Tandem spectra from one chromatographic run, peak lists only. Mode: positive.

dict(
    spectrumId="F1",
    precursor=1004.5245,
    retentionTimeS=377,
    mz=[136.0762, 283.1266, 284.1281, 295.1089, 343.2000, 394.1818, 396.1515, 414.1671, 415.1726, 513.2333, 514.2326, 866.4639, 866.7917, 867.1389, 910.8150, 964.5056, 964.8527, 965.1919, 965.5117, 998.8535, 999.1796, 1004.5256],
    y=[242, 853, 89, 179, 215, 93, 96, 999, 168, 336, 109, 142, 86, 141, 127, 134, 111, 144, 114, 80, 106, 189]
)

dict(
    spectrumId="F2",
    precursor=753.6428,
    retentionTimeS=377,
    mz=[104.0576, 136.0797, 187.1456, 215.1396, 265.1142, 283.1350, 305.2795, 343.1904, 361.2734, 362.2758, 363.2882, 387.2911, 390.2699, 392.2915, 393.2921, 414.1689, 609.5184, 611.5442, 613.5544, 614.5624, 724.6223, 751.5626],
    y=[221, 647, 291, 241, 191, 731, 196, 484, 999, 447, 310, 239, 357, 382, 179, 239, 211, 398, 413, 199, 142, 141]
)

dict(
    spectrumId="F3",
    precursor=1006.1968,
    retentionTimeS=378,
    mz=[136.0778, 283.1293, 295.1076, 343.1975, 394.1813, 396.1537, 414.1674, 415.1673, 513.2372, 514.2386, 701.2984, 866.4643, 866.8123, 867.1357, 910.4948, 910.8071, 911.1628, 964.8310, 965.1745, 965.5159, 1004.2010, 1004.5337],
    y=[328, 999, 191, 100, 117, 127, 888, 125, 464, 142, 148, 108, 161, 140, 142, 182, 110, 172, 134, 119, 161, 129]
)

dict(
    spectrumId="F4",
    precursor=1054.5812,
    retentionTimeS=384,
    mz=[109.0723, 164.0103, 358.1706, 359.1749, 378.0529, 471.2673, 542.3344, 550.3973, 572.3246, 584.3565, 600.5129, 635.2457, 788.5278, 884.8044, 893.4711, 900.9083, 908.0966, 910.8066, 924.3334, 1035.1436, 1051.9224, 1054.5905],
    y=[83, 78, 999, 273, 69, 172, 133, 78, 74, 71, 75, 69, 72, 70, 74, 79, 76, 90, 84, 83, 87, 88]
)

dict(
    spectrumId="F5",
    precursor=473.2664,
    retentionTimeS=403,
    mz=[133.0544, 147.1175, 195.0132, 199.0523, 239.2322, 249.1499, 284.1874, 287.1821, 295.9635, 313.2728, 321.2022, 327.1558, 334.9995, 337.1027, 345.1422, 413.7124, 415.2245, 431.9230, 433.2287, 433.7898, 434.2294],
    y=[108, 75, 131, 82, 87, 49, 72, 56, 68, 80, 60, 50, 59, 73, 97, 61, 187, 78, 999, 50, 117]
)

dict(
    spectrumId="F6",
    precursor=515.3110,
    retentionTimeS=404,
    mz=[104.1100, 146.9831, 313.2748, 459.2472, 460.2502, 478.3262, 485.7738],
    y=[267, 38, 60, 999, 100, 99, 34]
)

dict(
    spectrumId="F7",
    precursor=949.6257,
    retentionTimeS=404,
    mz=[104.1083, 104.1266, 184.0736, 478.3304, 496.3378, 496.4307, 497.3391, 498.3439, 518.3186, 519.3240, 847.9883],
    y=[74, 48, 46, 63, 999, 38, 275, 72, 208, 66, 30]
)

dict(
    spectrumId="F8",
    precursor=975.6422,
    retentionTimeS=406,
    mz=[184.0747, 214.1190, 227.0946, 264.2702, 339.2894, 368.7838, 494.5647, 496.3391, 497.3445, 518.3157, 522.3421, 544.3460, 563.3086, 630.6125, 649.6487, 680.2591, 812.4460, 833.0089, 860.4622, 914.5239, 930.5051, 960.5176],
    y=[120, 52, 47, 50, 64, 67, 42, 999, 201, 135, 66, 122, 60, 43, 49, 52, 54, 61, 50, 55, 54, 84]
)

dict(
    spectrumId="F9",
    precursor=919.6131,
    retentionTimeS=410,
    mz=[198.0607, 266.2710, 267.2632, 299.2971, 339.2893, 340.2534, 340.2911, 341.2982, 397.2754, 398.2777, 422.3026, 423.3048, 440.3094, 441.3114, 441.3642, 462.2969, 480.3051, 481.3095, 482.3610, 483.3757, 655.5609, 656.5569],
    y=[62, 45, 42, 75, 501, 46, 202, 73, 180, 56, 133, 55, 999, 246, 51, 186, 945, 214, 47, 55, 53, 42]
)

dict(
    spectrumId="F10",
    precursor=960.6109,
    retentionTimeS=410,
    mz=[339.2886, 340.2892, 419.2517, 462.2982, 463.2979, 480.3068, 481.3093, 482.3103, 482.3583],
    y=[322, 128, 44, 210, 44, 999, 309, 35, 108]
)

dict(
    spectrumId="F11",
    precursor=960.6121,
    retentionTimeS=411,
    mz=[339.2890, 340.2905, 419.2594, 462.2952, 463.2950, 480.3057, 481.3089, 482.3589, 483.3631, 522.3518],
    y=[295, 73, 39, 221, 44, 999, 259, 955, 253, 59]
)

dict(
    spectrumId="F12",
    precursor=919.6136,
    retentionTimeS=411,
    mz=[104.1088, 184.0761, 216.0606, 284.2952, 308.2936, 339.2881, 340.2891, 419.2580, 438.2924, 439.3086, 440.3099, 441.3145, 462.2945, 463.2962, 480.3076, 481.3102, 482.3145, 482.3559, 483.3608, 484.3690, 504.3463],
    y=[34, 32, 38, 86, 39, 378, 78, 31, 452, 87, 104, 56, 122, 42, 999, 196, 112, 812, 283, 31, 55]
)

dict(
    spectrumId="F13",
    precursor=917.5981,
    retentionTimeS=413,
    mz=[216.0617, 266.2840, 284.2960, 339.2888, 340.2914, 395.2520, 420.2781, 438.2947, 439.3018, 462.2959, 463.2999, 480.3067, 481.3098, 482.2631, 482.3581, 483.3639, 544.3417],
    y=[30, 41, 37, 460, 130, 38, 33, 428, 125, 155, 45, 905, 190, 39, 999, 223, 45]
)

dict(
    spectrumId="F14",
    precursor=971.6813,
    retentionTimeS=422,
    mz=[104.1092, 464.3135, 488.3074, 506.3206, 506.3604, 507.3241, 508.2741, 508.3749, 509.3776, 510.3529, 630.6152, 631.6348],
    y=[71, 172, 44, 98, 91, 33, 123, 999, 303, 44, 36, 37]
)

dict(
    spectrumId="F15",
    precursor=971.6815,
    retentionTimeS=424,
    mz=[104.1110, 204.0878, 365.3322, 464.3105, 484.4175, 490.2997, 506.3546, 507.3556, 507.4294, 508.2742, 508.3730, 509.2792, 509.3785, 510.3586, 511.3410, 532.3414, 548.3656, 570.3398, 735.6575, 781.4663, 785.4132, 829.4611],
    y=[113, 111, 62, 218, 61, 67, 500, 340, 68, 209, 999, 147, 368, 252, 62, 78, 74, 93, 78, 62, 67, 61]
)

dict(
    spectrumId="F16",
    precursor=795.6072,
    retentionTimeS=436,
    mz=[184.0747, 185.0819, 605.5504, 606.5516, 607.5554, 608.5573, 655.5760, 795.6158],
    y=[999, 47, 53, 297, 159, 56, 32, 57]
)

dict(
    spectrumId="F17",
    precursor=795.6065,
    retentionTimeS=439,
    mz=[184.0735, 185.0777, 605.5468, 606.5526, 607.5538, 608.5554],
    y=[999, 82, 46, 194, 106, 51]
)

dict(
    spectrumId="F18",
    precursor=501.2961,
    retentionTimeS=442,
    mz=[195.0033, 341.3049, 361.2787, 443.2543, 461.2639, 462.2703, 477.2343, 495.2327],
    y=[35, 91, 40, 185, 999, 117, 35, 38]
)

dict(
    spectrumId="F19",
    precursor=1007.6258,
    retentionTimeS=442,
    mz=[184.0724, 216.0621, 341.3009, 464.3032, 482.3217, 483.3352, 504.2962, 524.3691, 525.3724, 526.2902, 526.3777],
    y=[82, 32, 89, 54, 604, 74, 41, 999, 196, 137, 102]
)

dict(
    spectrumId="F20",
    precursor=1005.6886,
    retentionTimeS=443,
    mz=[184.0746, 341.3044, 482.3230, 524.3693, 525.3732, 526.3779, 546.3527],
    y=[64, 36, 111, 999, 277, 51, 47]
)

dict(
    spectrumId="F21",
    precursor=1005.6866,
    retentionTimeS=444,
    mz=[105.1136, 169.0504, 184.0699, 333.2076, 339.2946, 342.7030, 366.1474, 421.2636, 464.3172, 471.1206, 479.5681, 482.3271, 483.3309, 487.2706, 524.3714, 525.3738, 526.3762, 546.3522, 610.3831, 711.5620, 904.0169, 935.5470],
    y=[53, 41, 70, 50, 80, 42, 59, 46, 130, 50, 44, 188, 62, 49, 999, 225, 123, 77, 43, 55, 45, 43]
)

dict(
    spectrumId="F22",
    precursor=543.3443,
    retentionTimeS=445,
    mz=[104.1103, 176.9955, 184.0723, 285.2959, 287.1470, 341.3075, 342.3068, 352.6585, 353.2999, 354.3198, 358.2846, 369.3221, 371.6732, 399.2213, 416.7877, 487.2778, 488.2854, 492.3076, 506.2887, 522.5135, 534.2441, 538.2456],
    y=[259, 80, 93, 55, 53, 60, 114, 49, 139, 77, 55, 52, 66, 48, 50, 999, 148, 48, 98, 134, 70, 53]
)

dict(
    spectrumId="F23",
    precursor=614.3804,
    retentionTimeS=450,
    mz=[126.0568, 138.0567, 139.0599, 144.0684, 168.0670, 169.0679, 186.0775, 195.1028, 204.0871, 264.2664, 265.2669, 279.0545, 282.2836, 282.3077, 293.1393, 356.3417, 502.4871, 503.5028, 504.5080, 520.5054, 521.5115, 605.8824],
    y=[96, 999, 92, 153, 807, 290, 430, 97, 452, 923, 142, 90, 96, 111, 104, 95, 130, 267, 93, 417, 331, 88]
)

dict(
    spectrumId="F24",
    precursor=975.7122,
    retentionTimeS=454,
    mz=[104.1103, 466.3271, 508.3708, 510.2917, 510.3894, 511.3916, 512.4000],
    y=[34, 131, 49, 40, 999, 201, 41]
)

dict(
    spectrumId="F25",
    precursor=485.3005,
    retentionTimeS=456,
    mz=[135.0829, 154.9418, 177.0026, 195.0038, 217.1881, 294.3193, 312.3315, 313.1676, 321.2235, 341.3041, 342.3044, 357.0628, 364.9654, 365.3067, 396.2944, 427.2636, 445.2674, 446.2714, 448.2416, 461.2389, 463.2745, 479.2420],
    y=[36, 33, 125, 68, 38, 124, 98, 33, 33, 115, 44, 35, 33, 68, 35, 53, 999, 65, 33, 65, 33, 84]
)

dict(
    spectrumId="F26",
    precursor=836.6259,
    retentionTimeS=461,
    mz=[104.1072, 125.0037, 146.9830, 184.0749, 184.1538, 185.0810, 185.1340, 239.2347, 342.3238, 361.2717, 389.3025, 398.2755, 575.5024, 577.5199, 578.5084, 579.5249, 594.4810, 648.6481, 653.5453, 693.6082, 695.6288, 836.6273],
    y=[38, 39, 36, 999, 41, 45, 37, 56, 39, 113, 66, 37, 146, 206, 58, 42, 43, 45, 109, 54, 73, 49]
)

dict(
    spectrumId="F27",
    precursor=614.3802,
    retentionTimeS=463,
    mz=[96.0445, 126.0563, 138.0562, 139.0611, 144.0683, 168.0674, 169.0727, 186.0765, 204.0873, 205.0908, 252.2712, 264.2674, 265.2728, 282.2751, 366.1404, 367.1372, 490.4855, 502.4966, 503.5041, 504.5195, 520.5060, 521.5106],
    y=[41, 43, 999, 91, 57, 437, 77, 157, 372, 40, 64, 962, 127, 79, 163, 41, 54, 243, 88, 60, 500, 169]
)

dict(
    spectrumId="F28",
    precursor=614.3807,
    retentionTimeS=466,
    mz=[126.0569, 138.0568, 139.0622, 144.0679, 168.0669, 169.0685, 186.0769, 187.0761, 204.0873, 205.0882, 252.2706, 256.2653, 264.2666, 265.2702, 266.2790, 282.2784, 366.1390, 490.4930, 502.4933, 504.5236, 520.5068, 521.5141],
    y=[124, 911, 132, 137, 562, 82, 274, 63, 618, 42, 79, 42, 999, 337, 45, 127, 398, 55, 300, 41, 604, 236]
)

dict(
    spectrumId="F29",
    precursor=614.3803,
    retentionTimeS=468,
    mz=[97.0314, 126.0565, 127.0430, 127.0586, 138.0565, 139.0629, 168.0673, 186.0795, 204.0867, 252.2649, 264.2691, 265.2694, 282.2740, 283.2850, 366.1389, 490.4917, 502.4957, 503.5078, 504.5080, 520.5073, 521.5068, 522.5126],
    y=[49, 58, 52, 57, 999, 83, 381, 241, 460, 60, 868, 170, 56, 47, 274, 62, 207, 66, 55, 513, 220, 78]
)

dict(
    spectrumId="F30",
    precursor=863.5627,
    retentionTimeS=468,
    mz=[123.1183, 184.0719, 185.0788, 187.1543, 264.2707, 267.2682, 341.3111, 375.1741, 389.2982, 402.7646, 520.5062, 599.4885, 601.5165, 602.5272, 603.5300, 604.5366, 605.5441, 606.5466, 611.5367, 722.6802, 840.1842, 844.6343],
    y=[140, 457, 176, 85, 275, 100, 158, 75, 155, 76, 183, 88, 343, 138, 999, 282, 336, 184, 76, 93, 96, 89]
)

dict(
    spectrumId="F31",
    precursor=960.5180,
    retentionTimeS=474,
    mz=[237.1238, 238.1308, 605.2370, 606.2095, 683.3012, 685.8569, 686.2679, 704.2971, 732.3724, 782.3906, 783.3866, 791.9097, 792.9222, 842.4438, 881.4566, 882.4503, 889.9841, 890.4861, 930.1595, 930.8270, 955.5366, 956.0370],
    y=[999, 198, 101, 80, 85, 108, 131, 100, 161, 107, 88, 93, 103, 108, 104, 95, 184, 180, 96, 161, 121, 118]
)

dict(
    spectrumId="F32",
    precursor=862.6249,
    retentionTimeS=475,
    mz=[86.0989, 95.0907, 123.0845, 139.1158, 184.0763, 209.1708, 255.0367, 264.2683, 265.2468, 283.2850, 370.2449, 491.4883, 520.5085, 521.5061, 540.3149, 582.3601, 600.5368, 601.5179, 603.5338, 604.5428, 605.5441, 606.5596],
    y=[75, 95, 76, 72, 409, 90, 80, 174, 141, 92, 81, 79, 259, 93, 79, 92, 76, 431, 999, 590, 289, 92]
)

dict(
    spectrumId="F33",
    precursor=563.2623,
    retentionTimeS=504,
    mz=[126.0076, 139.0419, 143.0181, 163.1570, 174.0951, 183.1742, 184.0754, 231.0708, 283.2860, 299.3033, 337.1241, 360.2318, 421.3635, 422.3755, 467.3620, 501.3300, 502.3017, 502.3315, 504.2493, 540.2259, 544.8498, 563.2650],
    y=[76, 53, 53, 69, 60, 51, 114, 54, 121, 50, 55, 82, 59, 53, 57, 118, 57, 66, 62, 50, 74, 999]
)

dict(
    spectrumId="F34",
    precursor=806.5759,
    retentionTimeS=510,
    mz=[146.9847, 184.0748, 185.0770, 361.2763, 605.5481, 625.5157, 667.6002, 749.5054, 750.5070, 802.6619, 806.5723],
    y=[117, 999, 42, 89, 36, 77, 42, 94, 37, 33, 55]
)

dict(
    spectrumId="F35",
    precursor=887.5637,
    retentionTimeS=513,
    mz=[120.0884, 129.0712, 134.1044, 140.0687, 184.0767, 185.0705, 203.1765, 269.2373, 272.2419, 283.0188, 341.3053, 342.3049, 482.2782, 603.5402, 606.5483, 627.5334, 628.5307, 629.5320, 629.6207, 884.6266, 884.7455, 885.5328],
    y=[62, 99, 67, 69, 522, 70, 63, 62, 64, 252, 349, 80, 65, 76, 80, 999, 509, 240, 88, 89, 92, 112]
)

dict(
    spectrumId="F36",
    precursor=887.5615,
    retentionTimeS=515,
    mz=[157.1001, 159.1162, 184.0739, 185.0784, 189.1660, 203.1804, 204.1440, 231.2059, 269.2216, 283.0154, 339.2842, 341.3085, 342.3061, 625.5110, 627.5322, 628.5363, 629.5443, 630.5464, 875.9068, 885.5352, 885.5656, 885.7466],
    y=[85, 66, 588, 124, 77, 98, 82, 77, 136, 244, 76, 231, 147, 97, 999, 620, 425, 75, 75, 104, 122, 83]
)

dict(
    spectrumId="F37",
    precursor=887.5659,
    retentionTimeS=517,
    mz=[95.0864, 105.0761, 134.1075, 159.1180, 184.0749, 185.0833, 203.1810, 269.2198, 283.0216, 287.2404, 339.2924, 341.3057, 342.3159, 625.5253, 626.5234, 627.5306, 628.5385, 629.5494, 630.5463, 631.5508, 631.5905, 887.5597],
    y=[80, 139, 87, 78, 999, 110, 92, 84, 423, 119, 114, 525, 211, 86, 87, 946, 572, 624, 172, 91, 107, 78]
)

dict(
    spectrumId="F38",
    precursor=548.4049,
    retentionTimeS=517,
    mz=[83.0911, 95.0863, 109.1036, 124.0227, 133.0667, 135.1218, 155.0153, 161.1434, 184.0713, 221.2325, 224.0959, 237.2410, 276.2681, 331.3580, 374.3771, 375.3779, 376.3931, 392.3881, 457.2001, 473.3572, 528.3716, 546.3875],
    y=[73, 63, 98, 63, 61, 53, 59, 76, 95, 52, 73, 57, 137, 58, 999, 256, 51, 579, 61, 51, 104, 175]
)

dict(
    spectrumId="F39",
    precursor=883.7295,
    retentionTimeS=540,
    mz=[184.0739, 185.0805, 283.0167, 603.5734, 604.5234, 605.5564, 627.5287, 821.6288, 879.6985, 880.7125, 881.7032, 883.7290],
    y=[999, 88, 67, 36, 40, 35, 135, 33, 51, 100, 33, 35]
)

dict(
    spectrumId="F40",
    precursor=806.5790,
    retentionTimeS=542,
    mz=[146.9834, 184.0745, 185.0777, 337.2722, 361.2744, 389.3019, 625.5145, 627.5328, 667.6015, 749.5076, 750.5057, 804.5723],
    y=[83, 999, 39, 42, 57, 34, 83, 47, 31, 75, 30, 34]
)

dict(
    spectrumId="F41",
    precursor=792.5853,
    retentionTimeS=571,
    mz=[184.0740, 185.0764, 605.5488, 606.5513, 733.5137, 734.5223, 735.5237, 792.5854],
    y=[999, 73, 222, 117, 61, 33, 37, 70]
)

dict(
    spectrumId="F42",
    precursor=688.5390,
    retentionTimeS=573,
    mz=[104.1082, 137.1325, 143.0088, 184.0749, 184.1530, 185.0777, 212.1649, 265.2173, 313.2647, 326.2849, 483.3071, 547.5044, 549.4890, 550.4860, 550.5278, 551.5076, 684.4415, 686.4690],
    y=[55, 52, 67, 999, 79, 63, 63, 48, 79, 75, 86, 61, 256, 106, 42, 122, 49, 50]
)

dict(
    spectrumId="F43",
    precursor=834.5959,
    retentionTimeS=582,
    mz=[184.0745, 185.0790, 236.2391, 264.2684, 338.2814, 361.2761, 362.2679, 474.4627, 492.4759, 493.4804, 494.4793, 651.5239, 777.5381, 816.5806, 817.5804, 832.5842, 834.5967],
    y=[999, 109, 100, 224, 40, 39, 33, 94, 293, 54, 40, 35, 31, 65, 35, 31, 63]
)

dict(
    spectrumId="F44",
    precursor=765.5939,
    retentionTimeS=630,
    mz=[184.0741, 185.0774, 186.0781, 709.5106, 761.5872, 762.5902, 763.5909],
    y=[999, 176, 67, 49, 334, 381, 142]
)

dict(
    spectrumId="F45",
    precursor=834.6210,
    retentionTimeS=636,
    mz=[121.1031, 146.9794, 184.0744, 185.0757, 185.0932, 187.0827, 259.2230, 283.2601, 359.3284, 361.2697, 526.3109, 629.5850, 651.5327, 695.6259, 771.4905, 776.5931, 777.5331, 778.5535, 830.6934, 831.6009, 832.5754, 834.6136],
    y=[67, 55, 999, 71, 67, 48, 53, 59, 44, 151, 46, 45, 74, 70, 45, 56, 66, 49, 64, 44, 56, 119]
)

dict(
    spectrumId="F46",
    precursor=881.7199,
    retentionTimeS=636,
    mz=[184.0754, 185.0766, 186.0741, 264.2822, 266.2774, 287.9245, 518.4786, 518.5332, 536.5047, 557.5273, 695.6160, 818.6253, 819.6496, 820.4724, 861.7943, 878.6896, 879.7030, 881.7141],
    y=[999, 140, 55, 33, 37, 62, 38, 53, 47, 42, 65, 65, 41, 51, 39, 99, 112, 71]
)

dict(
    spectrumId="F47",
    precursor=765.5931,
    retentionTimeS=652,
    mz=[184.0747, 185.0762, 186.0794, 563.5359, 709.5161, 761.5839, 762.5950],
    y=[999, 111, 45, 32, 109, 33, 42]
)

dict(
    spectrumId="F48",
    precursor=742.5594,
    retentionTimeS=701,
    mz=[107.0880, 146.9835, 164.9906, 184.0746, 263.2307, 264.2343, 265.2448, 463.2097, 480.3424, 482.3312, 601.5211, 603.5395, 604.5312, 683.4913, 703.4452, 703.4824, 739.3365],
    y=[31, 46, 54, 999, 44, 44, 64, 37, 32, 34, 104, 75, 49, 93, 76, 86, 40]
)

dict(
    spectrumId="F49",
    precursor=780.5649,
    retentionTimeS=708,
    mz=[86.1011, 135.1194, 146.9826, 184.0744, 185.0769, 337.2718, 339.2815, 361.2762, 389.3061, 390.3120, 392.2832, 577.5073, 597.4741, 599.5034, 600.5015, 637.5451, 639.5699, 721.4803, 722.4879, 723.4802, 737.5593, 780.5547],
    y=[49, 32, 127, 999, 69, 42, 51, 75, 72, 42, 37, 41, 38, 46, 37, 32, 51, 49, 51, 50, 46, 111]
)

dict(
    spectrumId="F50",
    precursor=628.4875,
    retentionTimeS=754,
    mz=[149.0276, 170.0582, 183.0703, 209.0875, 209.1183, 235.1235, 243.2075, 250.2620, 264.2675, 279.1281, 283.2760, 309.1682, 321.2025, 445.1195, 555.2640, 560.4958, 560.5585, 561.5074, 562.5080, 564.5736, 572.4853, 626.4001],
    y=[76, 92, 72, 81, 63, 63, 68, 62, 58, 78, 70, 56, 54, 76, 60, 999, 54, 438, 81, 67, 76, 63]
)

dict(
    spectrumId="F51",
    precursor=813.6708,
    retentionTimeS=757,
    mz=[146.9813, 184.0741, 185.0771, 627.5275, 751.5190, 809.5827, 810.5941, 811.5960],
    y=[117, 999, 61, 67, 47, 67, 111, 89]
)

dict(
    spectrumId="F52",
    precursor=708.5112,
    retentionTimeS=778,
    mz=[115.0775, 161.1400, 184.0748, 439.2054, 463.2700, 495.2693, 496.2774, 551.3276, 552.3414, 553.3161, 555.5701, 604.5941, 607.3939, 608.3969, 609.3971, 662.0573, 663.4525, 664.4525, 665.4572, 705.5635],
    y=[42, 42, 688, 84, 35, 371, 168, 999, 246, 36, 32, 34, 558, 365, 65, 31, 775, 344, 66, 33]
)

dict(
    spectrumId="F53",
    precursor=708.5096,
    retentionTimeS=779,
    mz=[184.0739, 340.3028, 439.1980, 495.2668, 496.2688, 497.2718, 551.2699, 551.3253, 552.3315, 553.3428, 607.3896, 608.3889, 609.4071, 663.4530, 664.4544, 665.4577, 708.5121],
    y=[314, 35, 128, 610, 82, 32, 34, 999, 427, 71, 961, 402, 152, 978, 472, 109, 70]
)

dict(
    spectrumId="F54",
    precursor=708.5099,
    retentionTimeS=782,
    mz=[184.0751, 439.2066, 495.2632, 496.2658, 497.2736, 551.3277, 552.3325, 553.3333, 607.3875, 608.3946, 609.3963, 663.4532, 664.4566, 665.4581, 708.5106],
    y=[138, 76, 563, 162, 33, 871, 336, 79, 999, 456, 102, 852, 447, 99, 41]
)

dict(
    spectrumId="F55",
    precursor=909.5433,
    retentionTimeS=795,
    mz=[124.0908, 184.0502, 184.0736, 185.0850, 247.1618, 282.9638, 283.0220, 284.0240, 286.9940, 289.2623, 305.0100, 627.5455, 629.5543, 630.5577, 631.5622, 649.5211, 649.5765, 694.2271, 770.5872, 906.7387, 907.5186, 909.5440],
    y=[65, 67, 999, 71, 57, 67, 608, 159, 96, 56, 65, 66, 209, 104, 88, 75, 78, 58, 79, 141, 156, 572]
)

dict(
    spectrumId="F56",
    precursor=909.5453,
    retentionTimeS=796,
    mz=[86.0965, 184.0748, 185.0814, 283.0168, 284.0197, 286.9864, 305.9749, 341.2947, 461.2107, 517.9701, 626.5223, 628.5448, 629.5417, 630.5542, 649.5256, 684.4958, 701.3886, 713.9510, 906.7261, 907.5197, 907.7517, 909.5412],
    y=[91, 999, 88, 935, 126, 97, 85, 151, 112, 88, 94, 117, 375, 253, 82, 82, 85, 83, 94, 320, 127, 470]
)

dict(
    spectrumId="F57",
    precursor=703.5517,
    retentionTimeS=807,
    mz=[123.1174, 125.1335, 184.0716, 185.0758, 219.1321, 265.2492, 266.2863, 279.2680, 313.2766, 339.2897, 340.2885, 341.2942, 347.7043, 364.2716, 365.2684, 465.0675, 466.1905, 561.5400, 634.1783, 658.3360, 671.3236, 683.1610],
    y=[126, 87, 999, 126, 116, 86, 173, 115, 115, 657, 288, 87, 101, 238, 114, 86, 88, 98, 92, 86, 90, 103]
)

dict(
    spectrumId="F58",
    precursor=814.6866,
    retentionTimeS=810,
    mz=[115.0448, 138.0679, 144.0670, 184.0748, 185.0767, 186.0735, 250.9417, 264.2721, 267.2678, 280.0543, 381.6894, 481.2578, 627.5253, 629.5475, 631.5646, 633.5704, 645.4587, 678.3416, 712.7183, 743.4916, 812.5524, 812.6233],
    y=[50, 55, 48, 999, 150, 79, 53, 98, 48, 49, 63, 49, 162, 189, 59, 49, 49, 52, 49, 55, 49, 49]
)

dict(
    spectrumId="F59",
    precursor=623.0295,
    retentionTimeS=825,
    mz=[120.0815, 123.0108, 152.0617, 250.9741, 281.1243, 320.2078, 344.9533, 345.9137, 351.9554, 389.4299, 393.9712, 402.7117, 415.9739, 416.0201, 464.7054, 474.8706, 476.3692, 478.0064, 489.7089, 511.3767, 539.9954, 623.0360],
    y=[152, 263, 177, 175, 160, 156, 211, 167, 175, 248, 323, 199, 252, 190, 177, 162, 205, 303, 175, 214, 886, 999]
)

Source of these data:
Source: Homo sapiens
Acquired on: maXis
This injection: method: Bruker maXis Impact II, C18 reversed-phase LC-MS/MS; material: sputum; clinical group: cystic fibrosis; extract: ethyl acetate and methanol
Project: Longitudinal CF Sputum Samples
Accession: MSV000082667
